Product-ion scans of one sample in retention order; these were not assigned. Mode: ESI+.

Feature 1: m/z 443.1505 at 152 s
strong (>30%): 443.1490
medium (5-30%): 407.1234 386.1472 385.1428 283.1865
weak (<5%): 441.1937 441.1132 379.2311 379.1422 369.2122 366.1446 362.1087 345.1503 341.2295 320.1632 297.9601 294.0586 278.1021 271.0871 259.1816 242.1547 222.9070 199.1829 197.0834 187.0985 177.1258 95.0456 81.0673

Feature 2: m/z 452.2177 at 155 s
strong (>30%): 452.2180 393.2090
medium (5-30%): 394.2129

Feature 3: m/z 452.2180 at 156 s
strong (>30%): 452.2182 393.2090
medium (5-30%): 394.2123
weak (<5%): 395.2154

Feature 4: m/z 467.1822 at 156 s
strong (>30%): 465.1937
medium (5-30%): 467.1838 407.1872
weak (<5%): 408.1923 349.1821

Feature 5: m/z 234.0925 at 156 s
strong (>30%): 234.0931
medium (5-30%): 207.0518 205.0898 183.0769 174.0715 161.0639 152.0575 148.0547 146.0413 139.0491
weak (<5%): 231.0516 221.0742 212.0774 205.0142 204.0706 203.0771 189.0345 184.0750 181.0643 181.0408 177.0459 168.0546 163.0240 155.0482 147.0342 145.0146 126.0428 103.0367

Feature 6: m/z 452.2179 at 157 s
strong (>30%): 452.2177 393.2087
medium (5-30%): 394.2122

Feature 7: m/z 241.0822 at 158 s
strong (>30%): 241.0816
medium (5-30%): 212.0802 207.0511 203.0695 190.0670 183.0765 181.0609 168.0539 161.0652 159.0481 146.0387 139.0511
weak (<5%): 214.8610 195.0583 191.0652 177.0414 164.1215 159.0331 154.0333 153.0280 152.0612 151.0264 148.0585 140.0277 133.0144 126.0404 120.0252 115.0090

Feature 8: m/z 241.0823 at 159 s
strong (>30%): 241.0844 203.0750
medium (5-30%): 225.1076 221.0583 218.0791 212.0777 207.0996 190.0667 184.0762 183.0706 181.0619 177.0617 177.0358 168.0514 161.0629 159.0464 159.0321 155.0460 153.0281 152.0555 148.0555 146.0424 126.0357 125.0348 124.0431
weak (<5%): 239.0754 173.9963 131.1007

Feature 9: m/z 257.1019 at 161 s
strong (>30%): 257.1042 205.0129 147.0372
medium (5-30%): 249.0407 235.0895 234.0878 223.0286 222.0163 206.0130 204.0681 203.0174 182.0586 181.0679 178.9979 160.0442 148.9878 146.0382 138.0304
weak (<5%): 226.0865 224.0311 219.0279 203.0808 176.9863 160.9875 157.0938 139.0294 117.0931 89.0584

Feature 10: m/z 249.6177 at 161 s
strong (>30%): 233.0710 227.1040 205.0917 183.0776
medium (5-30%): 228.1032 225.0627 218.1004 208.0549 207.0525 196.0870 189.0417 185.0420 181.0363 174.0709 163.0264 161.0645 157.0462 145.0145 139.0502 89.0593
weak (<5%): 227.0769 143.0024

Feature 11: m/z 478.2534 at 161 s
strong (>30%): 476.3061 459.2792 133.0844 89.0583
medium (5-30%): 460.2827 249.1163 221.1367 177.1108
weak (<5%): 461.2838 415.2515 371.2258 265.1637 134.0877

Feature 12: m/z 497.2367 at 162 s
strong (>30%): 495.2407
medium (5-30%): 497.2401 437.2352
weak (<5%): 438.2371

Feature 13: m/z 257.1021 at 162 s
strong (>30%): 257.1038 249.0419 227.1052 205.0922 205.0166 183.0772 174.0710 163.0256 161.0633 160.0439 147.0363 146.0403 139.0480
medium (5-30%): 251.0790 233.0686 207.0544 203.0807 196.0889 182.0664 181.0369 178.9997 177.0428 168.0527 160.9827 159.0483 156.0433 152.0536 138.0312

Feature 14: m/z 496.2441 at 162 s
strong (>30%): 496.2442 437.2354
medium (5-30%): 438.2388

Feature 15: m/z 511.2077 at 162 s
strong (>30%): 511.2083
medium (5-30%): 509.2203 251.0794
weak (<5%): 453.1992 452.2229 451.2181 410.1835 409.1751 393.2053 365.1501 321.1220 303.1096 291.1072 278.0968 277.0945 265.0963 263.0560 252.0798 234.0719 233.0703 225.0616 219.0301 211.0434 207.0540 189.0425 177.0414 163.0270 145.0163

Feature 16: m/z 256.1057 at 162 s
strong (>30%): 256.1059
medium (5-30%): 251.0795 233.0691 227.1042 207.0538 205.0913 196.0863 183.0774 174.0730 168.0541 161.0632 147.0383 139.0520 126.0424
weak (<5%): 249.0364 225.0868 218.0983 204.0706 203.0760 190.0658 189.0459 181.0632 160.0429 159.0467 155.0471 152.0591 146.0401 145.0148

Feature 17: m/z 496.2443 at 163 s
strong (>30%): 496.2446 437.2357
medium (5-30%): 438.2391
weak (<5%): 439.2394

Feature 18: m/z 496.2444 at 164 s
strong (>30%): 496.2440 437.2353
medium (5-30%): 438.2388

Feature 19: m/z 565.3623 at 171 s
strong (>30%): 565.3624 547.3324 133.0846 89.0583
medium (5-30%): 548.3354 293.1425 221.1374 177.1112
weak (<5%): 549.3366 309.1904 265.1628 134.0881 131.0683 90.0620 87.0427

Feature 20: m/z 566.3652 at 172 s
strong (>30%): 564.3592 547.3324 133.0844 89.0584
medium (5-30%): 566.3652 548.3351 293.1427 177.1105
weak (<5%): 549.3379 221.1374 87.0424

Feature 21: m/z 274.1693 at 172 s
strong (>30%): 133.0848 89.0585
medium (5-30%): 221.1383 178.1173 177.1107 155.0987 146.0918 134.0863 124.0789 102.0658 90.0636 87.0408 80.0536
weak (<5%): 186.1123 149.0905 120.0772 91.0573 86.0635 81.0668

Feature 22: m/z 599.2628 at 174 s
strong (>30%): 597.2734
medium (5-30%): 599.2679 540.2726 539.2665 481.2627

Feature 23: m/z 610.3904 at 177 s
strong (>30%): 608.3856 591.3589 133.0845 89.0584
medium (5-30%): 610.3897 592.3616 177.1110
weak (<5%): 221.1363 87.0429

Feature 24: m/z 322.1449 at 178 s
strong (>30%): 322.1456
medium (5-30%): 277.0966 271.1282 249.1163 233.0652 227.1040 225.0819 207.0549 203.0730 181.0611 168.0561 163.0260 159.0465 146.0442 89.0581
weak (<5%): 251.0769 240.1087 205.0878 204.0711 190.0640 183.0753 178.9979 177.0613 161.0637 160.0450 147.0339 139.0547 133.0155

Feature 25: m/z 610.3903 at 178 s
strong (>30%): 608.3852 591.3581 133.0845 89.0582
medium (5-30%): 610.3891 592.3612 177.1108
weak (<5%): 593.3629 221.1380 87.0427

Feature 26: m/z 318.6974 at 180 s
strong (>30%): 177.1105 133.0845 89.0582
medium (5-30%): 221.1366 155.0977 146.0929 124.0793 102.0663 80.0532
weak (<5%): 199.1247 168.1063 134.0880 111.0717 90.0627 87.0432

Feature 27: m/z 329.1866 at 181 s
strong (>30%): 188.1021 177.1112 166.0889 144.0755 133.0840 89.0583
medium (5-30%): 232.1310 225.0905 221.1377 210.1158 90.0609
weak (<5%): 283.1685 265.1630 234.0929 193.0625 178.1143 134.0871 133.0598 87.0400

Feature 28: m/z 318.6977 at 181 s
strong (>30%): 177.1111 133.0844 89.0584
medium (5-30%): 221.1351 155.0981 146.0928 134.0877 124.0793 102.0665 90.0619 87.0418 80.0533
weak (<5%): 199.1254 164.1030 111.0717

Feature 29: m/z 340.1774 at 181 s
strong (>30%): 340.1774
medium (5-30%): 338.1720
weak (<5%): 338.6682 337.6726 330.1897 329.6849 321.1275 250.1145 217.1050 188.1039 177.1111 166.0882 163.0319 144.0761 142.0617 135.0888 133.0828 89.0589

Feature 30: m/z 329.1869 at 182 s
strong (>30%): 177.1126 166.0894 144.0765 133.0852 89.0582
medium (5-30%): 329.1860 327.1616 277.0854 232.1287 222.1373 221.1394 188.0999 177.0915 175.0876 173.0791 124.0786 103.0398 90.0607 87.0402
weak (<5%): 257.1722 210.1173 207.0518 153.0831 145.0829 122.0646 105.0715 96.0765 88.0781

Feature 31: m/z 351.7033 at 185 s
strong (>30%): 188.1017 166.0883 144.0754 133.0847 89.0581
medium (5-30%): 283.1738 221.1364 210.1152 177.1114 134.0882 90.0602
weak (<5%): 232.1300 217.1030 203.0761 178.1163 131.0693 103.0371 87.0430

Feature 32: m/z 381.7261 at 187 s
strong (>30%): 373.2144 210.1147 188.1024 177.1107 166.0892 144.0759 133.0847 89.0582
medium (5-30%): 380.2067 373.7152 362.7253 362.2269 359.1803 283.1725 277.0980 254.1433 251.0798 233.0671 232.1293 221.1361 207.0517 155.0975 145.0149 134.0880 90.0612
weak (<5%): 359.6857 276.1535 218.0963

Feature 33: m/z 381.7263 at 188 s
strong (>30%): 373.2137 188.1025 177.1107 166.0890 144.0755 133.0845 89.0579
medium (5-30%): 380.2033 373.7137 362.7240 359.1834 351.1954 277.0926 276.1506 254.1398 232.1301 221.1394 210.1153 207.0519 175.0961
weak (<5%): 262.1250 251.0799 217.1054 173.0766 163.0245 103.0359 90.0620 87.0439

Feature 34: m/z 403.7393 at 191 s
strong (>30%): 395.2282 210.1162 188.1022 177.1107 166.0895 133.0846 89.0583
medium (5-30%): 396.2274 395.7281 384.7393 384.2349 381.1949 265.1670 254.1448 233.0700 232.1291 221.1389 207.0539 199.1254 199.0956 155.0984 144.0768 134.0892 90.0616
weak (<5%): 393.2499 392.7552 373.2138 178.1124

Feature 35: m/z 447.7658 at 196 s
strong (>30%): 439.2535 232.1300 210.1152 188.1028 177.1103 166.0889 133.0847 89.0589
medium (5-30%): 440.2532 439.7506 436.7735 429.2666 428.7628 428.2635 276.1541 265.1647 254.1405 243.1532 221.1376 199.1218 155.0962 144.0767 134.0874 131.0688 124.0801 87.0421
weak (<5%): 417.2404 251.0789

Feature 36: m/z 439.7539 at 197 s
strong (>30%): 188.1015 177.1108 166.0886 144.0751 133.0843 89.0585
medium (5-30%): 437.2360 283.1708 254.1418 232.1294 221.1363 210.1163 175.0922 155.0988 134.0881 103.0368 90.0612
weak (<5%): 439.7488 309.1881 265.1657 217.1094 199.1237 195.0899 124.0806 102.0673 91.0619 87.0429 80.0530

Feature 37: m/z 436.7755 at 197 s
strong (>30%): 177.1111 133.0842 89.0585
medium (5-30%): 435.2223 428.7729 428.2639 265.1624 243.1506 221.1365 210.1187 199.1240 188.1021 178.1154 166.0892 155.0976 144.0753 134.0873 124.0788 103.0368 102.0666 90.0624 87.0419 80.0531
weak (<5%): 371.2318 309.1878 254.1406 232.1290 146.0942

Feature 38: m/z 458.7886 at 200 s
strong (>30%): 457.2340 177.1108 133.0843 89.0584
medium (5-30%): 450.7749 450.2777 283.1727 265.1657 243.1490 232.1294 221.1376 210.1158 199.1239 188.1020 175.0940 166.0884 155.0987 146.0924 144.0754 134.0887 131.0688 124.0787 87.0420 80.0544
weak (<5%): 353.2178 309.1864 254.1408 102.0651

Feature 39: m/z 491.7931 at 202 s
strong (>30%): 483.7819 483.2786 210.1156 188.1003 177.1095 166.0878 133.0841 89.0580
medium (5-30%): 490.2373 489.3174 484.2888 481.3023 480.7994 472.7947 472.2913 430.3341 295.6907 283.1759 276.1556 265.1669 254.1450 251.0805 243.1547 232.1288 221.1386 199.1246 144.0769 131.0691

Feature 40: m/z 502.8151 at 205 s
strong (>30%): 221.1378 177.1103 133.0844 89.0582
medium (5-30%): 502.8179 501.2589 494.8012 494.3036 276.1545 265.1616 243.1518 232.1275 210.1144 199.1239 188.1005 178.1156 166.0892 155.0987 144.0758 131.0677 124.0789 117.0897 102.0676 90.0614 87.0420
weak (<5%): 295.6913 134.0885 103.0365

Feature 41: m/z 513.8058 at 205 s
strong (>30%): 513.7989 505.7939 505.2911 502.8151 494.2924 396.3250 188.1017 177.1102 133.0846 89.0583
medium (5-30%): 506.2984 503.3106 496.2939 495.2964 494.7964 414.3359 397.3277 298.1674 276.1563 254.1400 232.1296 221.1403 210.1177 178.1158 166.0904 144.0770 131.0688 124.0801

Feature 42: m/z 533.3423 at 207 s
strong (>30%): 531.2898 527.3087 177.1104 133.0849 89.0577
medium (5-30%): 533.3426 531.7900 527.8023 525.8447 525.3301 524.8282 516.8157 516.3156 516.2767 276.1525 265.1631 254.1407 243.1496 232.1261 221.1378 210.1138 199.1235 188.1031 175.0971 166.0892 144.0758 131.0677 87.0421

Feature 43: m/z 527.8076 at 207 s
strong (>30%): 221.1357 177.1107 133.0842 89.0582
medium (5-30%): 527.8067 526.2796 525.2922 508.2763 353.1763 265.1637 261.1300 254.1405 243.1506 232.1284 210.1142 199.1241 188.1017 178.1131 175.0945 166.0894 155.0968 144.0770 134.0880 131.0709 87.0418
weak (<5%): 412.3201 354.1741 287.1461

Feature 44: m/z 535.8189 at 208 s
strong (>30%): 535.8188 527.8036 527.3076 525.3358 524.8276 221.1372 210.1157 177.1120 133.0849 89.0587
medium (5-30%): 533.8443 533.3420 528.3187 525.8276 517.3072 516.8201 298.1658 276.1589 265.1604 254.1429 243.1524 232.1260 199.1224 188.1012 166.0900 144.0766 134.0894 87.0415

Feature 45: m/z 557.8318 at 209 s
strong (>30%): 557.8304 549.8174 549.3170 546.8402 177.1109 133.0842 89.0580
medium (5-30%): 555.8555 555.3517 550.3245 547.8474 547.3450 538.8337 538.3304 320.1816 298.1672 276.1562 265.1654 254.1412 243.1488 232.1289 221.1353 210.1174 188.1032 178.1128 166.0879 144.0760 117.0891

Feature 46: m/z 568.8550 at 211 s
strong (>30%): 567.2995 177.1103 133.0845 89.0583
medium (5-30%): 568.8497 560.3448 265.1646 254.1423 243.1512 232.1299 221.1394 210.1162 199.1245 188.1039 166.0868 144.0766 117.0878 102.0670 87.0416
weak (<5%): 353.2132 309.1929 298.1672 252.1694 175.0933 155.0976 131.0701 124.0791 80.0547

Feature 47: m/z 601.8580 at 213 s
strong (>30%): 601.8585 593.3460 133.0840 89.0573
medium (5-30%): 599.8925 599.3813 594.3484 593.8451 591.3727 590.8645 298.1684 254.1411 232.1258 221.1396 210.1181 188.1039 177.1107 166.0883 144.0748
weak (<5%): 582.3508 454.8771 393.2071 375.1943 353.2119 320.1779 243.1515

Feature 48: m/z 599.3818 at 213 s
strong (>30%): 599.3804 593.3447 591.3705 590.8710 177.1108 133.0836 89.0583
medium (5-30%): 597.8329 597.3251 594.3453 593.8473 591.8677 583.3546 298.1635 295.6966 276.1553 265.1599 254.1413 232.1286 221.1376 210.1132 188.1010 166.0894 155.0970 144.0741 131.0687 124.0795 87.0419

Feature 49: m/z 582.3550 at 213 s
strong (>30%): 221.1364 177.1115 133.0844 89.0578
medium (5-30%): 580.3470 579.8513 265.1624 243.1510 199.1248 164.1020 155.0975 146.0941 134.0881 124.0779 102.0657 87.0419
weak (<5%): 571.3272 309.1864 283.1742 239.1456 178.1118 175.0955 117.0883 90.0607 80.0530

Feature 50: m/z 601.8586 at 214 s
strong (>30%): 601.8578 593.8483 593.3457 590.8666 177.1123 133.0843 89.0583
medium (5-30%): 599.8807 599.3808 594.3428 592.3681 591.8725 591.3748 582.3712 569.3054 309.1883 295.6940 276.1521 265.1618 254.1422 232.1307 221.1374 210.1167 188.1013 166.0892 144.0776 134.0907

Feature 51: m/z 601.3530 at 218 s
strong (>30%): 301.1807 283.1675
medium (5-30%): 302.1819 284.1701 265.1573 173.0945 161.0966 149.0940 147.0809 121.0634
weak (<5%): 303.1970 223.1048 177.1098 133.0849 89.0582

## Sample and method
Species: Homo sapiens
Mass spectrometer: maXis impact HD
Study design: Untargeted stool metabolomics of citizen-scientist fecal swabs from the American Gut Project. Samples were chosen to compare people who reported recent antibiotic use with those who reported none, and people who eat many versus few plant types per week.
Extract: 90% ethanol-water
Method: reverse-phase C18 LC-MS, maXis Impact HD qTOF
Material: stool (fecal swab)
Project: American Gut Phase 1 - Metabolomics
